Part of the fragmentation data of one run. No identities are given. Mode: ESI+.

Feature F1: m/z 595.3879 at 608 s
MZ <- c(595.380, 320.863, 525.288, 511.168, 221.205, 295.183, 299.238, 254.870, 215.147, 221.081)
RelativeIntensity <- c(1000, 228, 162, 114, 112, 112, 112, 107, 105, 105)

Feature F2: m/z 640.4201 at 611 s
MZ <- c(640.418, 569.306, 188.072, 283.264, 331.157, 431.919, 637.430, 638.322, 226.954, 617.907)
RelativeIntensity <- c(1000, 811, 646, 633, 633, 583, 583, 583, 570, 570)

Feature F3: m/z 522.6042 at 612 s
MZ <- c(184.891, 441.292, 238.255, 485.797, 298.344, 201.049, 233.180, 284.338, 270.320, 519.313)
RelativeIntensity <- c(1000, 925, 864, 788, 773, 758, 758, 712, 667, 652)

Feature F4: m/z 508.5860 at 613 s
MZ <- c(508.579, 306.901, 451.806, 437.243, 438.233, 491.407, 506.560, 355.311, 226.951, 427.284)
RelativeIntensity <- c(1000, 118, 73, 68, 58, 56, 54, 47, 45, 45)

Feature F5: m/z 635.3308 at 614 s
MZ <- c(635.322, 561.283, 562.289, 226.951, 563.298, 362.923, 430.913, 460.223, 158.965, 564.303)
RelativeIntensity <- c(1000, 204, 154, 117, 103, 83, 57, 48, 36, 34)

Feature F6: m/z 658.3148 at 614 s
MZ <- c(655.376, 226.952, 252.875, 510.313, 585.284, 372.944, 319.138, 539.245, 656.318, 612.279)
RelativeIntensity <- c(1000, 909, 784, 682, 636, 614, 602, 579, 579, 568)

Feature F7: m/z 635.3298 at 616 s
MZ <- c(635.323, 561.284, 563.297, 430.915, 226.951, 562.289, 461.230, 362.929, 533.252, 460.224)
RelativeIntensity <- c(1000, 199, 133, 83, 81, 76, 37, 35, 35, 34)

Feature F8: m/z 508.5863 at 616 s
MZ <- c(508.579, 188.105, 506.326, 327.199, 201.100, 62.989, 254.283, 437.234, 477.446, 491.358)
RelativeIntensity <- c(1000, 71, 67, 64, 63, 60, 59, 59, 59, 58)

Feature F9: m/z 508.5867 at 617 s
MZ <- c(508.582, 441.306, 506.573, 304.915, 243.128, 137.135, 250.180, 370.791, 417.739, 226.884)
RelativeIntensity <- c(1000, 95, 74, 70, 61, 58, 57, 56, 56, 54)

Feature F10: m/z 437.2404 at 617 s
MZ <- c(437.234, 201.976, 147.995, 243.218, 135.004, 147.118, 300.997, 301.173, 320.868, 299.098)
RelativeIntensity <- c(1000, 96, 90, 89, 80, 80, 80, 74, 74, 72)

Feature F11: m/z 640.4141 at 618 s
MZ <- c(640.413, 569.313, 387.231, 244.135, 637.468, 226.950, 637.402, 556.349, 172.115, 326.246)
RelativeIntensity <- c(1000, 403, 206, 203, 203, 190, 171, 165, 162, 159)

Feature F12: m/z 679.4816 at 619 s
MZ <- c(226.951, 677.485, 129.982, 592.817, 612.359, 517.384, 430.737, 269.947, 252.866, 406.964)
RelativeIntensity <- c(1000, 1000, 854, 718, 573, 534, 514, 486, 456, 447)

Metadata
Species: Cyanobacteria
Instrument: maXis
Preparation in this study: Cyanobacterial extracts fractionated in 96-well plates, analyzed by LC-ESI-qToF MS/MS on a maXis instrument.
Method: LC-ESI-qToF MS/MS, maXis
Study: Cyanobacteria
